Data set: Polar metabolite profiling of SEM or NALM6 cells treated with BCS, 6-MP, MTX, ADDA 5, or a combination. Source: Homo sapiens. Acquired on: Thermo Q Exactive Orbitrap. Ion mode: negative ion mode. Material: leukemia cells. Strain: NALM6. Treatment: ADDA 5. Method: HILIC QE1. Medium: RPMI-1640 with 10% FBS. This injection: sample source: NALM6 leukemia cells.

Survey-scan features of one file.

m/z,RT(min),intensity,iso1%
235.978,3.12,1.9e6,-
177.979,3.12,1.9e6,-
87.884,3.12,1.8e6,-
111.990,3.12,1.7e6,-
94.996,3.12,1.7e6,-
134.007,3.12,1.7e6,-
198.001,3.12,1.6e6,-
183.000,3.12,1.5e6,-
170.980,3.12,1.5e6,-
367.006,3.12,1.4e6,-
364.991,3.12,1.4e6,-
794.932,3.12,1.4e6,-
226.009,3.12,1.4e6,-
91.728,3.12,1.4e6,-
208.974,3.12,1.3e6,-
229.016,3.12,1.3e6,-
384.944,3.12,1.3e6,-
172.954,3.12,1.2e6,-
274.001,3.12,1.2e6,-
231.955,3.12,1.0e6,-
243.985,3.12,1.0e6,-
442.932,3.12,9.2e5,-
226.019,3.12,9.2e5,-
244.008,3.12,7.5e5,-
261.949,3.12,7.3e5,-
228.008,3.12,7.1e5,-
229.977,3.15,4.6e6,-
247.968,3.15,7.7e5,-
493.936,3.15,4.1e5,-
307.009,3.17,6.0e5,-
243.990,3.20,3.5e6,-
257.960,3.22,1.5e6,-
458.910,3.23,6.2e6,-
289.954,3.23,5.6e6,-
261.975,3.23,4.3e6,-
394.931,3.23,3.8e6,-
367.971,3.23,2.3e6,-
258.999,3.23,2.0e6,-
256.974,3.23,2.0e6,-
261.958,3.23,2.0e6,-
258.012,3.23,1.8e6,-
643.941,3.23,1.6e6,-
259.967,3.23,1.3e6,-
244.008,3.23,1.0e6,-
229.959,3.26,7.2e6,-
204.979,3.26,7.1e6,-
172.023,3.26,6.4e6,-
123.999,3.26,6.1e6,-
138.002,3.26,5.7e6,-
106.996,3.26,5.3e6,-
290.980,3.26,4.8e6,-
366.970,3.26,2.7e6,-
235.978,3.26,2.6e6,-
306.962,3.26,1.7e6,-
230.995,3.26,1.6e6,-
278.998,3.26,1.4e6,-
323.982,3.26,1.3e6,-
230.004,3.26,1.3e6,-
231.954,3.26,1.2e6,-
430.929,3.26,1.2e6,-
241.974,3.26,9.8e5,-
293.969,3.28,3.3e6,-
243.991,3.28,2.2e6,-
460.961,3.31,1.4e6,-
627.946,3.31,7.4e5,-
382.973,3.33,1.7e6,-
301.011,3.36,6.1e6,16
277.996,3.36,5.4e6,-
274.985,3.36,4.9e6,-
277.976,3.36,4.6e6,-
228.979,3.36,3.8e6,-
260.969,3.36,3.4e6,-
228.997,3.36,3.3e6,-
398.957,3.36,3.2e6,-
278.984,3.36,2.9e6,-
520.964,3.36,2.8e6,-
335.017,3.36,2.6e6,-
234.970,3.36,2.5e6,-
225.997,3.36,2.4e6,-
226.010,3.36,2.3e6,-
416.947,3.36,2.3e6,-
395.175,3.36,1.9e6,-
394.750,3.36,1.8e6,-
247.978,3.36,1.8e6,-
367.972,3.36,1.6e6,-
310.978,3.36,1.3e6,-
244.008,3.36,1.2e6,-
364.992,3.36,1.2e6,-
459.913,3.36,1.1e6,-
275.014,3.36,6.5e5,-
237.977,3.36,6.4e5,-
259.962,3.36,6.3e5,-
322.989,3.36,5.5e5,-
277.944,3.38,4.9e6,-
115.004,3.42,7.0e6,-
105.019,3.42,1.4e6,-
91.728,3.42,1.3e6,-
426.953,3.44,1.2e6,-
308.991,3.47,6.7e6,-
305.971,3.47,6.1e6,-
319.970,3.47,5.7e6,-
225.997,3.47,3.5e6,-
290.980,3.47,3.0e6,-
101.025,3.47,2.7e6,-
291.957,3.47,2.0e6,-
395.015,3.47,1.4e6,-
261.959,3.47,1.3e6,-
263.972,3.47,1.2e6,-
255.233,3.47,1.1e6,-
383.967,3.47,9.9e5,-
261.663,3.51,1.7e6,-
321.985,3.52,6.4e6,-
625.950,3.52,6.1e6,34
322.981,3.52,4.7e6,-
277.990,3.52,1.3e6,-
641.945,3.54,5.9e6,34
394.915,3.54,1.6e6,-
127.004,3.55,3.0e6,-
306.967,3.57,2.1e6,-
492.932,3.57,7.6e5,-
335.017,3.57,2.1e6,-
277.944,3.60,2.7e6,-
364.992,3.60,9.0e5,-
229.959,3.63,7.4e6,-
87.885,3.63,6.0e6,-
153.992,3.63,4.4e6,-
138.968,3.63,3.1e6,-
259.970,3.63,3.0e6,-
229.016,3.63,2.6e6,-
91.728,3.63,2.4e6,-
233.977,3.63,2.4e6,-
259.963,3.63,2.1e6,-
243.985,3.63,2.1e6,-
87.995,3.63,2.0e6,-
220.974,3.65,1.9e6,-
230.004,3.65,1.3e6,-
162.002,3.68,6.6e6,-
136.004,3.68,4.4e6,-
258.008,3.68,3.5e6,-
126.986,3.68,2.8e6,-
245.972,3.71,4.3e6,-
258.092,3.73,3.8e6,-
277.975,3.73,7.0e6,-
230.995,3.73,2.4e6,-
261.671,3.75,2.5e6,-
261.663,3.75,1.8e6,-
458.909,3.75,8.8e5,-
301.011,3.76,7.0e6,14
398.956,3.76,4.9e6,-
338.958,3.76,4.8e6,-
225.997,3.76,4.8e6,-
256.975,3.76,3.2e6,-
278.984,3.76,3.2e6,-
259.966,3.76,2.2e6,-
262.978,3.76,1.5e6,-
275.014,3.76,1.2e6,-
277.944,3.76,9.5e5,-
641.945,3.78,3.5e6,-
128.036,3.79,3.1e6,-
232.986,3.81,3.3e6,-
366.971,3.81,1.2e6,-
395.000,3.84,6.4e6,-
189.992,3.84,5.8e6,-
208.974,3.84,4.8e6,-
126.968,3.84,4.4e6,-
236.969,3.84,4.3e6,-
142.963,3.84,4.3e6,-
202.987,3.84,4.2e6,-
812.920,3.84,3.1e6,-
243.991,3.84,2.4e6,-
263.972,3.84,2.4e6,-
241.974,3.84,2.1e6,-
92.998,3.84,2.0e6,-
237.977,3.84,1.6e6,-
416.947,3.84,1.5e6,-
345.001,3.86,1.4e6,-
162.002,3.87,7.1e6,-
112.987,3.87,6.2e6,-
321.985,3.87,6.0e6,-
138.002,3.87,5.9e6,-
155.976,3.87,4.0e6,-
174.002,3.87,3.8e6,-
126.986,3.87,3.5e6,-
277.944,3.87,1.7e6,-
286.972,3.87,1.3e6,-
228.979,3.89,6.3e6,-
256.974,3.89,3.4e6,-
395.179,3.89,1.1e6,-
261.974,3.89,7.1e6,-
171.015,3.89,6.7e6,-
175.010,3.89,6.6e6,-
135.986,3.89,6.3e6,-
214.987,3.89,6.1e6,-
82.996,3.89,5.5e6,-
197.481,3.89,5.0e6,-
188.984,3.89,4.9e6,-
198.002,3.89,3.3e6,-
91.728,3.89,2.9e6,-
192.979,3.89,2.9e6,-
235.978,3.89,2.8e6,-
184.023,3.89,2.5e6,-
260.969,3.92,5.8e6,-
364.991,3.92,2.2e6,-
410.960,3.94,7.0e6,-
625.950,3.94,4.3e6,-
322.980,3.94,1.5e6,-
128.035,3.97,1.6e6,-
151.981,4.00,6.9e6,-
87.997,4.00,6.1e6,-
154.985,4.00,5.5e6,-
98.743,4.00,5.2e6,-
87.995,4.00,4.5e6,-
263.972,4.00,2.4e6,-
338.958,4.00,2.1e6,-
292.964,4.00,2.1e6,-
244.008,4.00,1.4e6,-
416.947,4.00,1.1e6,-
258.004,4.02,4.6e6,-
398.957,4.02,4.2e6,-
641.945,4.02,3.3e6,-
154.963,4.03,6.9e6,-
189.992,4.03,6.3e6,-
305.971,4.03,5.4e6,-
257.956,4.03,5.4e6,-
198.002,4.03,4.3e6,-
155.976,4.03,4.3e6,-
225.997,4.03,4.0e6,-
207.983,4.03,3.6e6,-
286.972,4.03,2.9e6,-
202.987,4.03,2.6e6,-
395.180,4.04,1.8e6,-
307.009,4.04,9.9e5,-
274.001,4.04,4.5e5,-
410.960,4.05,7.3e6,-
321.985,4.05,6.4e6,-
345.002,4.05,2.3e6,-
260.969,4.08,6.1e6,-
228.997,4.08,5.7e6,-
201.021,4.08,4.5e6,-
262.989,4.08,4.2e6,-
226.010,4.08,3.8e6,-
394.758,4.08,2.3e6,-
230.995,4.08,1.9e6,-
243.991,4.08,1.5e6,-
237.977,4.08,1.2e6,-
261.662,4.10,1.7e6,-
302.015,4.10,7.3e5,-
257.868,4.10,3.5e6,-
128.035,4.13,3.3e6,-
245.972,4.16,7.1e6,-
322.980,4.16,5.4e6,-
366.971,4.16,2.6e6,-
228.979,4.18,7.1e6,-
228.997,4.18,6.9e6,-
257.960,4.18,5.8e6,-
233.977,4.18,5.1e6,-
232.993,4.18,4.6e6,-
246.985,4.18,4.2e6,-
78.906,4.18,3.9e6,-
306.967,4.18,3.9e6,-
243.985,4.18,3.6e6,-
262.983,4.18,2.8e6,-
205.974,4.18,2.6e6,-
247.978,4.18,2.6e6,-
228.008,4.18,2.0e6,-
259.964,4.18,1.9e6,-
135.986,4.21,6.6e6,-
234.985,4.21,4.6e6,-
87.996,4.21,4.4e6,-
256.975,4.21,3.9e6,-
126.986,4.21,3.4e6,-
352.981,4.21,3.2e6,-
189.979,4.21,3.2e6,-
353.975,4.21,3.0e6,-
235.978,4.21,3.0e6,-
394.759,4.21,1.9e6,-
382.966,4.23,6.9e6,-
398.956,4.23,5.2e6,-
236.969,4.23,3.9e6,-
305.971,4.24,6.6e6,-
185.969,4.24,5.2e6,-
123.986,4.24,3.0e6,-
241.974,4.24,2.3e6,-
229.999,4.24,2.1e6,-
148.994,4.24,1.8e6,-
214.987,4.26,5.8e6,-
232.986,4.26,3.0e6,-
261.990,4.26,2.5e6,-
181.992,4.29,7.3e6,-
257.960,4.29,5.9e6,-
229.959,4.29,5.2e6,-
395.016,4.29,3.4e6,-
229.016,4.32,2.8e6,-
88.105,4.32,2.3e6,-
87.997,4.34,6.6e6,-
120.999,4.34,3.2e6,-
200.013,4.34,2.9e6,-
395.176,4.34,2.8e6,-
258.008,4.36,4.3e6,-
395.008,4.36,4.0e6,-
263.972,4.36,1.7e6,-
189.992,4.37,7.5e6,-
234.970,4.37,6.8e6,-
258.094,4.37,5.5e6,-
197.481,4.37,5.2e6,-
98.743,4.37,4.9e6,-
155.976,4.37,4.5e6,-
154.997,4.37,3.7e6,-
257.868,4.37,3.1e6,-
164.018,4.37,2.7e6,-
98.992,4.37,2.1e6,-
192.979,4.37,1.9e6,-
302.015,4.37,1.2e6,-
364.992,4.37,7.9e5,-
212.984,4.40,7.5e6,-
207.983,4.40,4.5e6,-
257.959,4.40,4.4e6,-
262.984,4.40,4.1e6,-
237.977,4.40,2.8e6,-
310.977,4.40,2.7e6,-
230.995,4.40,2.5e6,-
306.962,4.40,2.2e6,-
394.755,4.40,2.1e6,-
244.008,4.42,1.5e6,-
303.007,4.44,5.1e5,-
321.985,4.47,6.0e6,-
275.014,4.47,2.1e6,-
353.975,4.48,3.1e6,-
335.017,4.48,3.1e6,-
138.002,4.56,6.1e6,-
259.963,4.56,2.3e6,-
214.987,4.58,4.7e6,-
202.987,4.58,3.4e6,-
173.007,4.58,3.0e6,-
91.728,4.58,2.8e6,-
233.987,4.58,1.8e6,-
301.011,4.60,7.4e6,-
410.961,4.60,4.8e6,-
228.997,4.61,5.3e6,-
155.976,4.61,4.4e6,-
233.977,4.61,3.0e6,-
345.002,4.64,1.4e6,-
277.996,4.65,6.4e6,-
398.956,4.66,6.0e6,-
277.975,4.66,5.5e6,-
278.984,4.66,5.4e6,-
394.757,4.66,3.1e6,-
286.972,4.66,1.1e6,-
257.944,4.72,1.1e6,-
625.949,4.73,3.1e6,-
794.935,4.74,6.7e6,-
212.984,4.74,6.4e6,-
262.989,4.74,4.1e6,-
188.984,4.74,4.1e6,-
98.743,4.74,3.1e6,-
205.974,4.74,3.1e6,-
154.963,4.74,2.9e6,-
87.996,4.74,2.9e6,-
256.974,4.74,2.8e6,-
173.006,4.74,2.7e6,-
123.009,4.74,2.6e6,-
139.023,4.74,2.2e6,-
87.995,4.74,2.1e6,-
243.990,4.74,2.0e6,-
176.984,4.74,1.8e6,-
170.980,4.74,1.8e6,-
410.961,4.74,1.8e6,-
176.018,4.74,1.8e6,-
215.995,4.77,6.8e6,-
82.996,4.77,4.7e6,-
225.997,4.77,4.1e6,-
214.987,4.77,4.0e6,-
174.002,4.77,3.9e6,-
134.007,4.77,3.6e6,-
198.002,4.77,3.6e6,-
258.008,4.77,3.5e6,-
201.021,4.77,3.4e6,-
202.987,4.77,3.2e6,-
197.977,4.77,3.2e6,-
212.018,4.77,3.1e6,-
120.999,4.77,3.0e6,-
353.974,4.77,3.0e6,-
200.013,4.77,2.6e6,-
151.994,4.77,2.4e6,-
232.986,4.77,2.4e6,-
168.046,4.77,2.3e6,-
220.974,4.77,2.2e6,-
263.972,4.77,1.6e6,-
84.975,4.77,1.5e6,-
382.985,4.77,1.4e6,-
153.994,4.79,6.4e6,-
112.987,4.79,6.0e6,-
167.005,4.79,5.9e6,-
175.010,4.79,5.7e6,-
154.985,4.79,5.7e6,-
272.003,4.79,5.2e6,-
164.989,4.79,4.7e6,-
123.994,4.79,3.6e6,-
258.091,4.79,3.3e6,-
126.986,4.79,3.2e6,-
